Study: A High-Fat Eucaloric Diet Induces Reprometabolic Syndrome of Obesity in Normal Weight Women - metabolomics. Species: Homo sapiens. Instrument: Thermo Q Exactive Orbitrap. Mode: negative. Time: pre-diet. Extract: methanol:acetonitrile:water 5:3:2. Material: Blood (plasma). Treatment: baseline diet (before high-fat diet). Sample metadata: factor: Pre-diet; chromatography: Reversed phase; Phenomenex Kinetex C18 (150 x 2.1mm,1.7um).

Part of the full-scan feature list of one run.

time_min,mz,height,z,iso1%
2.34,243.136,1.1e5,-,-
2.34,107.060,1.1e5,-,-
2.34,206.104,1.1e5,-,-
2.34,308.127,1.0e5,-,-
2.34,201.114,1.0e5,-,-
2.34,346.154,9.7e4,-,-
2.34,321.158,9.3e4,-,-
2.34,129.091,9.2e4,-,-
2.34,270.148,9.2e4,-,-
2.34,283.228,8.6e4,-,-
2.34,331.143,8.5e4,-,-
2.34,234.099,8.4e4,-,-
2.35,187.098,3.9e5,-,-
2.35,280.132,2.6e5,-,-
2.35,160.087,2.5e5,-,-
2.35,242.105,2.3e5,-,-
2.35,293.127,2.3e5,-,-
2.35,241.084,2.2e5,-,-
2.35,180.077,2.2e5,-,-
2.35,179.093,1.7e5,-,-
2.35,296.127,1.4e5,-,-
2.35,228.125,1.2e5,-,-
2.35,209.083,1.2e5,-,-
2.35,332.138,1.2e5,-,-
2.35,271.132,1.0e5,-,-
2.35,139.069,8.5e4,-,-
2.35,67.029,3.7e5,-,-
2.35,137.082,1.9e5,-,-
2.35,151.050,1.7e5,-,-
2.35,92.032,1.7e5,-,-
2.35,207.088,1.2e5,-,-
2.35,139.061,9.5e4,-,-
2.36,250.145,3.1e5,-,-
2.37,151.070,1.3e5,-,-
2.37,135.074,1.2e5,-,-
2.37,119.048,1.2e5,-,-
2.37,113.071,1.1e5,-,-
2.37,240.108,9.8e4,-,-
2.37,285.111,8.5e4,-,-
2.37,228.089,3.7e5,-,-
2.37,230.104,2.9e5,-,-
2.37,199.098,2.4e5,-,-
2.37,111.055,2.0e5,-,-
2.37,319.143,1.7e5,-,-
2.37,375.269,9.5e4,-,-
2.37,180.033,8.5e4,-,-
2.38,307.143,2.4e5,-,-
2.38,211.170,2.2e5,-,-
2.38,208.062,1.4e5,-,-
2.38,178.072,1.4e5,-,-
2.38,246.100,1.3e5,-,-
2.38,186.086,1.3e5,-,-
2.38,188.082,1.3e5,-,-
2.38,281.116,1.2e5,-,-
2.38,213.097,1.2e5,-,-
2.38,320.138,1.1e5,-,-
2.38,227.069,1.0e5,-,-
2.38,123.038,1.0e5,-,-
2.38,212.069,1.0e5,-,-
2.38,212.057,1.0e5,-,-
2.38,521.389,9.9e4,-,-
2.38,304.132,9.9e4,-,-
2.38,389.258,9.6e4,-,-
2.38,509.261,9.6e4,-,-
2.38,174.041,9.4e4,-,-
2.38,121.003,8.5e4,-,-
2.38,535.274,1.1e5,-,-
2.38,326.188,8.9e4,-,-
2.40,81.044,3.5e5,-,-
2.40,93.044,2.7e5,-,-
2.40,123.066,2.6e5,-,-
2.40,151.061,2.4e5,-,-
2.40,127.050,2.0e5,-,-
2.40,217.073,1.3e5,-,-
2.40,94.028,1.3e5,-,-
2.40,256.095,1.1e5,-,-
2.40,108.046,8.5e4,-,-
2.40,101.034,7.2e4,-,-
2.40,249.186,2.9e5,-,-
2.40,226.084,2.6e5,-,-
2.40,255.100,2.5e5,-,-
2.40,166.061,2.4e5,-,-
2.40,174.086,2.0e5,-,-
2.40,257.212,1.5e5,-,-
2.40,141.066,1.4e5,-,-
2.40,235.074,1.1e5,-,-
2.40,101.059,8.7e4,-,-
2.41,529.466,2.9e5,-,-
2.41,195.067,1.9e5,-,-
2.41,470.286,1.4e5,-,-
2.41,245.176,1.3e5,-,-
2.41,607.444,2.5e5,-,-
2.41,267.158,1.4e5,-,-
2.41,144.043,9.3e4,-,-
2.41,177.041,8.9e4,-,-
2.41,303.111,8.6e4,-,-
2.41,84.019,8.3e4,-,-
2.42,278.116,3.4e5,-,-
2.42,275.202,2.0e5,-,-
2.42,282.111,1.9e5,-,-
2.42,236.094,1.3e5,-,-
2.42,154.040,1.2e5,-,-
2.42,228.108,9.9e4,-,-
2.42,211.098,9.7e4,-,-
2.42,294.111,9.5e4,-,-
2.42,387.294,6.4e4,-,-
2.42,127.014,6.3e4,-,-
2.43,109.003,8.2e4,-,-
2.43,390.277,6.9e4,-,-
2.43,779.518,1.7e5,-,-
2.43,513.238,1.6e5,-,-
2.43,527.254,1.4e5,-,-
2.43,492.282,1.3e5,-,-
2.43,409.263,1.1e5,-,-
2.43,468.235,9.1e4,-,-
2.43,253.217,8.9e4,-,-
2.44,299.202,1.5e5,-,-
2.44,116.923,1.4e5,-,-
2.44,748.520,9.3e4,-,-
2.44,389.283,8.1e4,-,-
2.44,313.239,5.5e4,-,-
2.45,299.259,2.3e5,-,-
2.45,723.498,9.3e4,-,-
2.45,373.278,6.3e4,-,-
2.46,192.088,1.2e5,-,-
2.46,780.520,1.1e5,-,-
2.46,223.028,1.0e5,-,-
2.46,232.120,8.5e4,-,-
2.46,116.034,7.4e4,-,-
2.47,244.120,8.8e4,-,-
2.47,125.071,8.7e4,-,-
2.47,253.096,8.5e4,-,-
2.47,110.023,8.4e4,-,-
2.47,211.098,8.0e4,-,-
2.47,175.081,7.6e4,-,-
2.47,139.061,7.6e4,-,-
2.47,111.038,6.7e4,-,-
2.47,168.077,6.5e4,-,-
2.47,396.348,6.3e4,-,-
2.47,341.270,6.1e4,-,-
2.47,72.008,9.5e4,-,-
2.47,527.201,9.4e4,-,-
2.47,220.084,6.5e4,-,-
2.47,162.030,6.2e4,-,-
2.48,139.050,2.2e5,-,-
2.48,125.054,1.9e5,-,-
2.48,268.095,1.3e5,-,-
2.48,231.088,1.0e5,-,-
2.48,701.595,7.5e4,-,-
2.49,251.202,3.8e5,-,-
2.49,409.262,8.9e4,-,-
2.49,389.331,8.6e4,-,-
2.49,271.228,1.9e5,-,-
2.49,377.274,1.6e5,-,-
2.49,375.319,1.1e5,-,-
2.49,347.263,8.4e4,-,-
2.50,723.498,8.4e4,-,-
2.50,215.009,7.9e4,-,-
2.50,143.070,6.4e4,-,-
2.50,139.061,5.2e4,-,-
2.51,106.036,2.7e5,-,-
2.52,514.240,5.8e4,-,-
2.53,724.530,6.9e4,-,-
2.53,446.242,6.8e4,-,-
2.53,612.386,5.9e4,-,-
2.53,607.513,3.2e5,-,-
2.53,323.223,2.6e5,-,-
2.53,685.490,2.0e5,-,-
2.53,345.205,1.7e5,-,-
2.53,116.924,1.5e5,-,-
2.53,507.191,1.5e5,-,-
2.53,449.295,7.3e4,-,-
2.53,201.906,6.0e4,-,-
2.54,116.923,1.8e5,-,-
2.54,124.058,1.1e5,-,-
2.54,185.046,1.1e5,-,-
2.54,253.096,8.8e4,-,-
2.54,268.095,8.7e4,-,-
2.54,294.111,8.4e4,-,-
2.54,221.104,6.1e4,-,-
2.54,125.071,6.0e4,-,-
2.55,178.061,3.1e5,-,-
2.55,241.120,3.0e5,-,-
2.55,171.102,2.7e5,-,-
2.55,136.070,1.1e5,-,-
2.55,144.043,1.0e5,-,-
2.55,123.038,9.9e4,-,-
2.55,154.040,9.5e4,-,-
2.55,657.529,8.6e4,-,-
2.55,112.039,8.5e4,-,-
2.55,135.074,7.9e4,-,-
2.55,84.020,7.2e4,-,-
2.55,136.014,5.9e4,-,-
2.55,135.944,6.3e4,-,-
2.56,239.201,1.5e5,-,-
2.56,185.065,8.2e4,-,-
2.56,129.091,7.6e4,-,-
2.56,373.278,7.3e4,-,-
2.56,407.283,7.1e4,-,-
2.56,87.044,6.4e4,-,-
